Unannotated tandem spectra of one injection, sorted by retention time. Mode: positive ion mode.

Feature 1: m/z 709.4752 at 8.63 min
{709.4766, 100}
{365.1435, 33}
{707.5057, 18}
{401.2948, 15}
{323.0920, 11}
{707.4293, 8}
{445.3207, 6}
{366.1471, 6}
{707.9284, 5}
{367.1216, 4}
{489.3570, 3}
{706.4882, 3}
{357.2691, 3}
{402.2988, 2}
{463.2535, 2}
{481.2621, 2}
{507.2787, 2}
{446.3233, 2}
{383.2831, 2}
{279.0661, 2}
{706.4091, 2}
{337.1083, 2}
{339.2556, 2}
{324.0979, 2}
{137.1070, 1}
{512.4445, 1}
{108.0886, 1}
{569.3165, 1}
{313.2403, 1}
{393.2063, 1}
{233.1702, 1}

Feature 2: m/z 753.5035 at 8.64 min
{753.5032, 100}
{751.5295, 10}
{445.3238, 7}
{401.2951, 7}
{367.1200, 5}
{323.0930, 5}
{489.3498, 3}
{411.1493, 3}
{279.0633, 2}
{446.3282, 2}
{339.2567, 2}
{383.2781, 1}
{507.2748, 1}
{750.5678, 1}
{402.2967, 1}
{427.3091, 1}
{751.9511, 1}
{295.2318, 1}
{445.2456, 1}
{551.3164, 1}
{357.2619, 1}
{490.3559, 1}
{368.1264, 1}
{463.2577, 1}
{525.2949, 1}
{239.1544, 1}
{750.4992, 1}
{749.9719, 1}
{447.3285, 1}
{393.2019, 1}

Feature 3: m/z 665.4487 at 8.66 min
{665.4474, 100}
{663.4772, 25}
{663.4023, 16}
{401.2943, 15}
{323.0903, 11}
{357.2686, 8}
{663.9047, 8}
{445.3206, 5}
{365.1409, 4}
{525.2849, 4}
{437.2323, 3}
{662.5036, 3}
{402.2980, 3}
{279.0632, 3}
{339.2579, 2}
{367.1182, 2}
{662.4496, 2}
{446.3206, 2}
{358.2657, 2}
{325.2079, 2}
{419.2246, 1}
{481.2580, 1}
{661.9194, 1}
{136.0634, 1}
{324.0937, 1}
{662.3826, 1}
{383.2899, 1}

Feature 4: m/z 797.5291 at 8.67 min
{797.5290, 100}
{445.3217, 6}
{795.5541, 6}
{367.1211, 5}
{489.3494, 4}
{323.0918, 4}
{401.2937, 3}
{411.1467, 2}
{446.3341, 2}
{357.2684, 1}
{551.3101, 1}
{279.0672, 1}
{337.1105, 1}
{794.4727, 1}
{383.2886, 1}
{533.3758, 1}
{490.3477, 1}
{339.2604, 1}
{427.3110, 1}
{507.2749, 1}
{795.3773, 1}
{437.2433, 1}
{483.3850, 1}
{794.5676, 1}
{146.9888, 1}
{481.3678, 1}
{793.9949, 1}
{455.1731, 1}
{365.1470, 1}
{324.0972, 1}
{709.4824, 1}
{393.2090, 1}

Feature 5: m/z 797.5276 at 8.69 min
{797.5286, 100}
{367.1177, 5}
{445.3207, 5}
{795.5566, 5}
{401.2923, 4}
{489.3492, 4}
{323.0890, 4}
{507.2758, 2}
{446.3272, 2}
{411.1437, 2}
{383.2825, 2}
{794.5002, 1}
{533.3749, 1}
{339.2564, 1}
{427.3071, 1}
{337.1094, 1}
{184.0776, 1}
{463.2531, 1}
{402.2975, 1}
{525.2985, 1}
{490.3504, 1}
{794.5511, 1}
{368.1213, 1}
{357.2748, 1}
{794.9568, 1}
{780.5597, 1}
{565.2481, 1}
{795.0173, 1}
{552.3072, 1}
{793.4982, 1}
{447.3129, 1}
{795.4450, 1}
{279.0649, 1}
{709.4755, 1}
{419.2318, 1}
{551.3120, 1}

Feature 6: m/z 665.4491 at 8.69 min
{665.4461, 100}
{663.4789, 27}
{357.2656, 12}
{401.2931, 12}
{663.3976, 11}
{323.0923, 7}
{663.9014, 6}
{445.3228, 4}
{136.0650, 3}
{402.2901, 3}
{525.2817, 3}
{325.2051, 3}
{313.2431, 3}
{279.0641, 2}
{662.4996, 2}
{339.2564, 2}
{367.1261, 2}
{662.4428, 2}
{324.0910, 2}
{446.3223, 2}
{393.2079, 2}
{401.2425, 2}
{661.9152, 2}
{419.2189, 2}
{481.2589, 2}
{365.1385, 1}
{577.3870, 1}
{437.2310, 1}
{463.2459, 1}
{358.2716, 1}
{662.4038, 1}
{383.2892, 1}
{359.2815, 1}

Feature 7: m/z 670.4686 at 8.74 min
{670.4668, 100}
{667.5212, 7}
{667.4594, 6}
{365.1432, 3}
{668.5244, 3}
{668.4558, 2}
{668.4227, 2}
{505.3437, 1}
{325.2043, 1}
{117.0912, 1}
{326.2103, 1}
{233.1785, 1}
{667.9512, 1}
{447.3032, 1}
{666.4523, 1}
{667.8979, 1}
{389.2534, 1}
{563.3875, 1}

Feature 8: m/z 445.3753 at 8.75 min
{443.3421, 100}
{427.3628, 9}
{287.2064, 9}
{445.3765, 9}
{135.1214, 8}
{147.1180, 8}
{409.3571, 8}
{237.1668, 7}
{145.1028, 7}
{179.0686, 6}
{269.1899, 6}
{381.3637, 6}
{121.1013, 6}
{159.1186, 6}
{107.0895, 6}
{389.1771, 6}
{333.1112, 5}
{109.1021, 5}
{105.0725, 5}
{137.1363, 5}
{442.3385, 5}
{93.0725, 5}
{173.1341, 5}
{131.0882, 5}
{390.1834, 5}
{119.0883, 4}
{173.0945, 4}
{201.1740, 4}

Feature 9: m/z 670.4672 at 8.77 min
{670.4677, 100}
{667.5259, 5}
{667.4562, 4}
{668.5228, 2}
{117.0938, 1}
{668.4506, 1}
{175.1354, 1}
{668.4146, 1}
{447.3052, 1}
{621.4232, 1}
{563.3885, 1}
{505.3532, 1}
{186.1249, 1}
{365.1414, 1}
{667.8993, 1}
{325.1855, 1}
{667.9544, 1}

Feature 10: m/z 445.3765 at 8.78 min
{443.3415, 100}
{445.3741, 10}
{149.1350, 8}
{389.1825, 7}
{427.3609, 6}
{135.1215, 5}
{409.3537, 5}
{227.1811, 5}
{259.0409, 4}
{95.0874, 4}
{365.3222, 4}
{287.2022, 4}
{315.1037, 4}
{147.1187, 4}
{333.1123, 4}
{109.1032, 4}
{247.2555, 4}
{381.3607, 4}
{219.1385, 4}
{106.0515, 4}

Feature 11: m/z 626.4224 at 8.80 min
{623.0432, 100}
{626.4227, 54}
{624.0461, 29}
{623.4244, 8}
{541.0229, 7}
{623.4594, 7}
{622.0342, 7}
{479.0024, 6}
{624.4197, 4}
{603.4265, 4}
{603.9214, 4}
{559.0317, 3}
{540.0142, 3}
{624.4887, 3}
{414.9909, 3}
{394.9778, 2}
{415.9847, 2}
{115.0763, 2}

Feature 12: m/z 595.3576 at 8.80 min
{595.3578, 100}
{593.3720, 32}
{539.2952, 10}
{592.4202, 9}
{465.2182, 4}
{177.1131, 3}
{125.0022, 3}
{455.1765, 3}
{540.2998, 3}
{133.0900, 3}
{593.2424, 2}

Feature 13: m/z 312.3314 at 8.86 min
{312.3313, 100}
{149.0618, 33}
{105.0349, 12}
{88.0787, 11}
{310.3096, 1}

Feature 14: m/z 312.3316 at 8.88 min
{312.3321, 100}
{149.0620, 68}
{105.0356, 26}
{88.0775, 12}
{135.0827, 10}
{116.9712, 7}
{310.3150, 5}
{139.9927, 4}
{118.9700, 4}
{217.1669, 4}
{149.1007, 3}
{141.9890, 3}

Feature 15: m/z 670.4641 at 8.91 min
{670.4650, 100}
{667.4518, 18}
{668.4624, 4}
{668.5236, 4}
{668.9481, 3}
{365.1468, 3}
{667.0814, 2}
{666.4619, 2}
{447.3079, 2}
{325.2045, 2}
{505.3463, 2}
{117.0936, 2}
{668.1555, 2}
{271.0847, 1}
{359.2784, 1}
{366.1404, 1}

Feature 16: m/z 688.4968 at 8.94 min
{117.0943, 100}
{389.2583, 92}
{505.3432, 88}
{447.3028, 86}
{175.1347, 82}
{621.4286, 72}
{233.1769, 56}
{563.3871, 54}
{685.4863, 45}
{331.2150, 38}
{157.1233, 37}
{679.4748, 36}
{686.4664, 33}
{313.1987, 32}
{506.3505, 29}
{429.2919, 27}
{99.0826, 27}
{371.2359, 26}
{686.9567, 26}
{157.1081, 24}
{564.3973, 22}
{448.3001, 21}
{680.4686, 21}
{487.3352, 19}
{622.4359, 19}
{169.0286, 17}
{479.2707, 17}
{547.3401, 17}
{619.4167, 16}
{133.0906, 16}
{186.1303, 16}
{561.3669, 16}

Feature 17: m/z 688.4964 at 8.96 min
{447.3009, 100}
{117.0917, 83}
{389.2581, 77}
{175.1351, 73}
{505.3433, 66}
{621.4269, 61}
{563.3815, 59}
{679.4700, 57}
{233.1767, 56}
{685.4951, 52}
{313.2007, 49}
{686.4686, 39}
{331.2155, 38}
{186.1285, 34}
{448.3061, 33}
{157.1058, 33}
{157.1235, 29}
{390.2590, 25}
{686.9583, 24}
{603.4170, 23}
{445.2822, 22}
{680.4676, 21}
{255.1606, 21}
{371.2454, 19}
{622.4302, 17}
{506.3533, 17}
{291.2198, 16}
{387.2390, 15}
{561.3715, 15}
{526.4522, 13}
{99.0821, 13}
{429.2919, 13}

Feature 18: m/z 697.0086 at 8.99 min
{447.2976, 100}
{695.4745, 82}
{175.1366, 67}
{389.2545, 65}
{117.0912, 63}
{186.1266, 62}
{679.4725, 58}
{693.4752, 56}
{563.3875, 55}
{157.1034, 51}
{233.1782, 48}
{505.3409, 47}
{694.4803, 43}
{621.4248, 35}
{313.2044, 34}
{291.2254, 29}
{337.1132, 29}
{390.2567, 28}
{355.2886, 28}
{331.2097, 26}
{115.0775, 26}
{371.2455, 25}
{459.3324, 24}
{99.0816, 24}
{255.1628, 23}
{693.5410, 23}
{622.4314, 22}
{234.1803, 21}
{176.1388, 20}

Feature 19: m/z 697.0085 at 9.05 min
{384.3308, 100}
{401.3572, 42}
{665.6115, 23}
{693.4720, 18}
{695.4805, 18}
{117.0920, 16}
{115.0784, 15}
{694.4814, 14}
{175.1360, 12}
{563.3888, 12}
{505.3418, 11}
{186.1302, 11}
{621.4255, 11}
{389.2621, 11}
{99.0838, 10}
{447.2972, 10}
{679.4772, 9}
{355.3058, 9}
{385.3418, 8}
{227.1296, 8}
{401.2237, 7}
{448.2997, 7}
{387.2381, 6}
{509.3920, 5}
{331.2075, 5}
{402.3577, 5}

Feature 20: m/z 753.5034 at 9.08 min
{753.5004, 100}
{751.5266, 10}
{401.2929, 8}
{323.0933, 6}
{445.3190, 5}
{357.2679, 4}
{402.2962, 3}
{367.1268, 3}
{337.1091, 2}
{261.1168, 2}
{751.4364, 2}
{507.2736, 2}
{750.4648, 2}
{463.2563, 1}
{750.5200, 1}
{339.2573, 1}
{279.0663, 1}
{489.3465, 1}
{411.1451, 1}
{443.2820, 1}
{445.2446, 1}
{383.2823, 1}
{750.9894, 1}
{446.3195, 1}

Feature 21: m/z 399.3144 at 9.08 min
{399.3134, 100}
{147.1205, 18}
{135.1176, 14}
{176.9718, 10}
{93.0717, 9}
{109.1023, 8}
{161.1368, 8}
{397.3839, 7}
{115.9652, 7}
{236.9944, 7}
{145.1022, 6}
{215.1814, 6}
{175.1516, 5}
{149.1328, 5}

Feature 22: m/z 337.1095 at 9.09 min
{337.1088, 100}
{298.3140, 25}
{299.3163, 6}
{256.2693, 4}

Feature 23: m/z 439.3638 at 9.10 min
{439.3625, 100}
{135.1191, 8}
{149.0982, 7}
{421.3519, 6}
{133.1028, 6}
{437.3459, 6}
{147.1205, 5}
{175.1512, 5}
{137.1354, 5}
{95.0863, 5}
{287.2462, 5}
{177.1318, 4}
{301.2219, 4}
{121.1029, 4}
{187.1497, 4}
{119.0847, 4}
{215.1829, 4}
{177.1648, 3}
{233.1567, 3}
{173.1313, 3}

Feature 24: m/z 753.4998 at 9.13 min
{753.4995, 100}
{751.5290, 17}
{401.2938, 9}
{357.2648, 6}
{323.0921, 5}
{367.1177, 4}
{445.3265, 4}
{750.5204, 3}
{383.2794, 2}
{279.0661, 2}
{507.2770, 2}
{295.2286, 2}
{437.2408, 2}
{749.9520, 1}
{481.2619, 1}
{402.2939, 1}
{445.2391, 1}
{419.2166, 1}
{446.3198, 1}
{313.2343, 1}
{489.3499, 1}

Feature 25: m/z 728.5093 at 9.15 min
{728.5074, 100}
{725.4977, 15}
{725.8406, 14}
{726.1719, 11}
{724.9771, 7}
{726.5049, 4}
{725.9824, 2}
{726.8342, 2}
{563.3863, 2}
{117.0935, 1}
{175.1349, 1}
{447.2895, 1}
{679.4742, 1}
{389.2610, 1}
{505.3353, 1}
{186.1281, 1}
{157.1063, 1}
{621.4345, 1}
{506.3453, 1}
{724.4732, 1}
{680.4746, 1}
{313.2055, 1}
{726.9098, 1}
{331.2153, 1}

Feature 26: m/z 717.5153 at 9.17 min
{447.2989, 100}
{117.0920, 91}
{389.2563, 77}
{505.3416, 60}
{621.4273, 58}
{175.1340, 53}
{563.3809, 52}
{233.1773, 38}
{186.1281, 38}
{679.4672, 37}
{313.2028, 36}
{371.2456, 30}
{448.3031, 27}
{99.0818, 25}
{157.1065, 23}
{331.2145, 23}
{564.3868, 21}
{409.2693, 21}
{157.1226, 20}
{115.0756, 19}
{622.4347, 18}
{506.3491, 17}
{680.4738, 17}
{715.5380, 17}
{255.1612, 16}
{438.2910, 16}
{390.2656, 15}
{81.0343, 13}
{487.3300, 13}
{291.2202, 12}
{380.2479, 12}
{677.4601, 11}
{467.8183, 11}
{561.3766, 11}
{496.3354, 11}
{583.3945, 10}

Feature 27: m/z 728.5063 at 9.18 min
{728.5066, 100}
{725.8428, 8}
{725.5030, 8}
{726.1760, 6}
{726.5050, 4}
{724.9726, 2}
{563.3836, 1}
{505.3428, 1}
{447.2986, 1}
{175.1366, 1}
{389.2607, 1}
{621.4278, 1}
{117.0931, 1}
{157.1064, 1}
{725.9762, 1}
{726.8439, 1}
{679.4691, 1}
{233.1772, 1}

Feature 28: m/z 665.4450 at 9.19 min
{665.4461, 100}
{663.4763, 28}
{357.2646, 12}
{401.2917, 8}
{662.4501, 8}
{323.0929, 5}
{279.0605, 4}
{437.2347, 4}
{402.2967, 3}
{662.9504, 3}
{358.2653, 3}
{393.2079, 2}
{365.1357, 2}
{325.2046, 2}
{419.2253, 2}
{313.2381, 2}
{146.9880, 2}
{295.2281, 2}
{87.0473, 2}
{663.3725, 2}
{117.0923, 1}
{175.1357, 1}
{108.0876, 1}
{577.4000, 1}
{463.2542, 1}
{349.1960, 1}
{357.2246, 1}

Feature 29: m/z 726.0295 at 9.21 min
{723.4870, 100}
{724.4824, 70}
{723.4105, 21}
{389.2565, 21}
{505.3412, 16}
{117.0927, 16}
{563.3839, 16}
{175.1345, 15}
{337.1075, 15}
{186.1258, 15}
{447.2990, 14}
{621.4210, 13}
{323.0897, 10}
{115.0767, 7}
{506.3421, 7}
{679.4652, 7}
{415.3115, 7}
{157.1051, 6}
{233.1818, 6}
{387.2398, 6}
{157.1260, 6}
{401.2916, 5}
{722.4900, 5}
{667.3455, 5}
{487.3337, 5}
{496.3409, 5}
{313.2046, 5}
{331.2087, 5}

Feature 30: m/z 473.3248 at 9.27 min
{361.1983, 100}
{305.1338, 52}
{362.1998, 27}
{249.0708, 23}
{417.2625, 22}
{306.1376, 8}
{418.2655, 7}
{473.3228, 4}
{307.1164, 4}
{363.1763, 3}
{250.0751, 2}
{251.0522, 2}

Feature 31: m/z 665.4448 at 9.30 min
{665.4470, 100}
{663.4713, 36}
{357.2677, 17}
{401.2910, 8}
{279.0630, 7}
{437.2329, 6}
{313.2391, 5}
{295.2323, 4}
{358.2716, 4}
{646.4322, 3}
{365.1429, 3}
{366.1376, 3}
{323.0922, 2}
{662.4742, 2}
{662.4258, 2}
{471.7163, 2}
{393.2007, 2}
{419.2112, 2}
{339.2530, 2}

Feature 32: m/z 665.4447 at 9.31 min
{665.4445, 100}
{663.4742, 43}
{357.2654, 15}
{313.2396, 7}
{401.2959, 5}
{279.0618, 5}
{437.2288, 4}
{393.2027, 4}
{295.2281, 4}
{358.2700, 3}
{365.1483, 3}
{323.0898, 3}
{646.4342, 3}
{146.9826, 2}
{662.4518, 2}
{339.2567, 2}
{663.3795, 2}

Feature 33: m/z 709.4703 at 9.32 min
{709.4734, 100}
{365.1406, 95}
{707.5004, 33}
{108.0872, 21}
{707.4122, 16}
{366.1465, 16}
{706.4750, 15}
{175.1350, 14}
{357.2654, 11}
{323.0905, 11}
{401.2947, 11}
{117.0928, 10}
{706.9730, 10}
{115.0760, 8}
{87.0447, 7}
{157.1235, 6}
{621.4195, 5}
{233.1741, 5}
{137.1070, 5}
{166.1294, 5}
{99.0819, 4}
{402.2975, 4}
{389.2529, 4}
{563.3832, 4}
{367.1430, 3}
{437.2299, 3}
{653.3560, 3}
{339.2505, 3}
{505.3446, 3}
{195.1509, 3}
{425.3161, 3}
{337.1013, 2}
{481.2587, 2}
{651.3415, 2}
{295.2259, 2}
{291.2203, 2}

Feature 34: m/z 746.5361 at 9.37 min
{447.2982, 100}
{117.0926, 84}
{389.2556, 81}
{505.3416, 76}
{563.3843, 72}
{175.1352, 69}
{621.4272, 60}
{679.4692, 59}
{233.1768, 45}
{186.1263, 43}
{737.5148, 41}
{331.2138, 35}
{157.1239, 35}
{157.1043, 34}
{448.3026, 33}
{371.2457, 32}
{744.8508, 29}
{680.4681, 29}
{564.3876, 25}
{390.2575, 24}
{506.3454, 21}
{738.5156, 20}
{561.3695, 19}
{115.0762, 19}
{313.2017, 18}
{622.4295, 18}
{445.2845, 17}
{503.3267, 17}
{744.5148, 16}
{255.1633, 16}
{99.0826, 16}
{215.1444, 13}
{429.2802, 12}
{603.4150, 11}
{291.2214, 10}
{197.1178, 10}

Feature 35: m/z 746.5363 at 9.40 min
{447.2983, 100}
{505.3401, 88}
{117.0925, 84}
{389.2544, 79}
{621.4275, 68}
{175.1350, 67}
{679.4696, 65}
{563.3873, 64}
{157.1059, 44}
{233.1781, 43}
{737.5133, 42}
{313.2038, 34}
{331.2148, 33}
{186.1255, 32}
{564.3882, 31}
{115.0761, 28}
{448.3028, 27}
{506.3468, 23}
{99.0818, 21}
{738.5161, 20}
{390.2591, 20}
{503.3275, 20}
{622.4290, 18}
{371.2463, 18}
{561.3688, 17}
{680.4684, 17}
{387.2425, 14}
{445.2868, 13}
{545.3762, 13}
{744.8531, 13}
{429.2919, 13}
{619.4163, 12}
{255.1573, 12}
{719.5079, 10}
{735.4947, 10}
{677.4545, 10}

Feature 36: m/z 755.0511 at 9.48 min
{753.5025, 100}
{389.2573, 16}
{751.5272, 13}
{447.2983, 13}
{505.3465, 12}
{117.0918, 11}
{621.4222, 11}
{445.2392, 10}
{157.1054, 10}
{752.5319, 9}
{679.4624, 8}
{401.2935, 7}
{323.0916, 7}
{175.1347, 6}
{677.4551, 6}
{445.2808, 6}
{313.1962, 6}
{337.1207, 6}
{564.4008, 5}
{331.2142, 5}
{737.5104, 5}
{387.2453, 5}
{563.3893, 5}

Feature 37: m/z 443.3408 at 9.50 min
{443.3391, 100}
{441.3217, 8}
{441.3730, 5}
{259.0381, 5}
{315.0995, 5}
{109.1021, 4}
{333.1086, 4}
{95.0848, 3}

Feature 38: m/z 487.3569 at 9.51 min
{375.2127, 100}
{431.2755, 28}
{319.1431, 27}
{263.0822, 20}
{376.2129, 18}
{320.1550, 17}
{485.3466, 13}

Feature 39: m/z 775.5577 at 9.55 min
{505.3410, 100}
{447.2990, 98}
{389.2548, 95}
{563.3804, 72}
{117.0923, 72}
{175.1351, 68}
{621.4272, 65}
{679.4688, 56}
{737.5131, 50}
{157.1056, 42}
{331.2137, 34}
{186.1250, 32}
{157.1220, 30}
{680.4736, 30}
{564.3842, 26}
{448.3012, 25}
{313.2025, 24}
{233.1766, 22}
{561.3674, 22}
{115.0770, 22}
{622.4291, 21}
{371.2465, 21}
{506.3440, 20}
{99.0820, 20}
{738.5087, 17}
{215.1489, 15}
{291.2174, 14}
{429.2899, 14}
{677.4467, 14}
{390.2621, 14}
{445.2817, 13}
{255.1573, 12}
{619.4023, 12}
{503.3268, 12}
{81.0335, 9}
{387.2438, 9}

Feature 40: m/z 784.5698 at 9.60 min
{389.2536, 100}
{447.2983, 98}
{563.3842, 91}
{117.0927, 81}
{505.3425, 78}
{175.1355, 67}
{621.4225, 60}
{157.1041, 59}
{737.5099, 59}
{679.4702, 57}
{725.8405, 49}
{186.1252, 38}
{313.2020, 36}
{233.1792, 34}
{448.3034, 31}
{781.5856, 31}
{115.0761, 30}
{506.3440, 30}
{622.4236, 27}
{725.5085, 27}
{331.2138, 25}
{781.5200, 25}
{273.1895, 25}
{390.2579, 24}
{738.5182, 24}
{680.4689, 23}
{570.5308, 22}
{564.3871, 22}
{445.2375, 21}
{244.1672, 20}
{726.1744, 20}
{545.3641, 20}
{371.2388, 20}

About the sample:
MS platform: maXis
Method: C18 RP-UPLC maXis Impact positive mode
Run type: blank
Accession: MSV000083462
